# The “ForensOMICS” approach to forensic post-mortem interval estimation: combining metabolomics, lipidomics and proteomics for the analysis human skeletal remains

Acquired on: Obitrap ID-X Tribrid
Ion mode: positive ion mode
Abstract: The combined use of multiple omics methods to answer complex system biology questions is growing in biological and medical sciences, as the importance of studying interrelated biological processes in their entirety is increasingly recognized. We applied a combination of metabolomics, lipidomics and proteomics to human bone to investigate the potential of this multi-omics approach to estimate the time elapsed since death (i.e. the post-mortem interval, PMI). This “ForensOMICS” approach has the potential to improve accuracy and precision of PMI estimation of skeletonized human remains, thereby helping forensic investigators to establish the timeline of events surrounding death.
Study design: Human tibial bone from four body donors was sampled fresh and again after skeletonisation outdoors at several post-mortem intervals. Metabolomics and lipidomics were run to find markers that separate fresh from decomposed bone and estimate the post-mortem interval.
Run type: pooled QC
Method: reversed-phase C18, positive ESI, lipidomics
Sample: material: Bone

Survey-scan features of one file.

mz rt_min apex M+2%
568.4022 4.15 8.4e5 -
832.6376 4.15 8.4e5 -
452.3964 4.15 8.4e5 -
993.7497 4.15 8.2e5 -
496.4226 4.15 8.2e5 -
1008.7423 4.15 8.0e5 -
732.5485 4.15 7.9e5 -
524.7103 4.15 7.7e5 -
865.5980 4.15 7.7e5 -
1140.8211 4.15 7.7e5 -
753.4737 4.15 7.5e5 -
598.0872 4.15 7.4e5 -
534.3887 4.15 7.3e5 -
705.5543 4.15 7.1e5 -
949.7238 4.15 6.9e5 -
776.5766 4.15 6.9e5 -
1169.8556 4.15 6.7e5 -
722.5814 4.15 6.7e5 -
744.5853 4.15 6.6e5 -
887.6119 4.15 6.6e5 -
834.6156 4.15 6.5e5 -
554.3941 4.15 6.3e5 -
540.4122 4.15 6.3e5 -
709.4473 4.15 6.3e5 -
408.3701 4.15 6.2e5 -
687.4343 4.15 6.1e5 -
396.3486 4.15 6.0e5 -
628.5013 4.15 5.6e5 -
717.5236 4.15 5.6e5 -
665.4213 4.15 5.6e5 -
510.4380 4.15 5.6e5 -
624.9590 4.15 5.5e5 -
621.3949 4.15 5.5e5 -
523.0028 4.15 5.5e5 -
584.4751 4.15 5.5e5 -
469.8641 4.15 5.4e5 -
775.4865 4.15 5.3e5 -
576.4703 4.15 5.3e5 -
909.6231 4.15 5.2e5 -
552.3536 4.15 5.1e5 -
761.5499 4.15 4.8e5 -
627.1038 4.15 4.8e5 -
1080.8003 4.23 1.4e6 -
1168.8524 4.23 1.1e6 -
1052.7691 4.23 9.6e5 -
1184.8479 4.23 7.9e5 -
728.5905 4.23 6.1e5 -
559.4738 4.23 5.6e5 -
641.5562 4.23 1.5e6 -
617.4764 4.23 1.5e6 -
620.4931 4.23 5.5e5 -
738.6122 4.26 2.3e6 14
693.5543 4.26 1.3e6 12
710.5811 4.26 7.9e5 -
552.4848 4.26 7.3e5 -
596.2243 4.30 1.7e6 36
624.2555 4.30 6.8e5 -
519.1403 4.30 4.9e5 -
764.6278 4.35 2.0e6 11
736.5967 4.35 8.1e5 -
719.5699 4.35 6.9e5 -
588.4637 4.39 4.9e5 -
666.1333 4.43 4.8e5 -
549.9192 4.44 2.3e6 -
527.9060 4.44 1.8e6 -
859.6067 4.44 1.7e6 16
535.9033 4.44 1.5e6 -
513.8904 4.44 1.1e6 -
621.7721 4.44 1.0e6 -
508.4586 4.44 9.5e5 -
668.5477 4.44 9.4e5 -
670.5623 4.44 8.8e5 -
709.4470 4.44 7.9e5 -
583.0771 4.44 7.7e5 -
466.4117 4.44 7.6e5 -
539.3855 4.44 7.2e5 -
651.4573 4.44 7.1e5 -
492.4065 4.44 7.0e5 -
510.4376 4.44 6.2e5 -
447.3488 4.44 6.1e5 -
647.4866 4.44 6.1e5 -
815.0792 4.44 6.1e5 -
537.6781 4.44 6.0e5 -
612.1648 4.44 5.7e5 -
690.9980 4.44 5.4e5 -
753.4733 4.44 5.3e5 -
642.5318 4.44 5.2e5 -
779.0505 4.44 5.1e5 -
483.8800 4.54 6.3e5 -
675.6776 4.56 5.0e5 -
592.4952 4.63 1.5e6 -
859.6072 4.63 1.1e6 -
1168.8522 4.63 1.1e6 -
696.5785 4.63 1.1e6 -
949.7245 4.63 9.1e5 -
923.6400 4.63 8.0e5 -
1184.8469 4.63 7.4e5 -
673.5013 4.68 1.2e6 -
920.6894 4.68 1.2e6 -
964.7155 4.68 1.0e6 -
